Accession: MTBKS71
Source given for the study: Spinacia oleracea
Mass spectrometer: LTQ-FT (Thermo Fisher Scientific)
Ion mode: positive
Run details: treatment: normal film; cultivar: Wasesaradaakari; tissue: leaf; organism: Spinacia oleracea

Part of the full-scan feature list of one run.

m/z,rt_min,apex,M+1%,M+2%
502.606,39.11,9.9e3,-,-
552.871,39.11,9.8e3,-,-
394.912,39.11,9.4e3,-,-
541.282,39.14,3.0e4,-,-
809.397,39.14,2.6e4,-,-
552.878,39.14,9.6e3,-,-
350.117,39.17,2.6e4,-,-
308.001,39.17,1.9e4,-,-
1050.315,39.17,1.3e4,-,-
452.278,39.17,9.0e3,-,-
378.030,39.17,8.6e3,-,-
614.272,39.20,2.0e4,-,-
425.267,39.20,1.3e4,-,-
460.705,39.20,1.2e4,-,-
1049.313,39.20,1.2e4,-,-
691.056,39.23,2.1e4,-,-
696.418,39.23,2.1e4,37,-
552.847,39.23,1.8e4,-,-
789.776,39.23,1.6e4,-,-
921.398,39.23,1.3e4,-,-
1382.067,39.23,1.0e4,-,-
614.283,39.26,1.8e4,-,-
394.899,39.26,1.3e4,-,-
425.276,39.26,1.1e4,-,-
460.716,39.26,1.0e4,-,-
1049.815,39.29,2.2e4,-,-
1049.564,39.32,2.0e4,107,-
236.184,39.36,2.4e4,-,-
552.857,39.36,1.6e4,-,-
1382.089,39.36,1.0e4,-,-
253.086,39.36,1.0e4,-,-
620.365,39.44,2.5e4,35,-
774.603,39.44,1.0e4,-,-
552.871,39.48,1.3e4,-,-
614.312,39.51,2.0e4,-,-
691.095,39.51,1.9e4,-,-
552.879,39.51,1.7e4,-,-
789.820,39.51,1.6e4,-,-
502.618,39.51,1.3e4,-,-
394.916,39.51,1.3e4,-,-
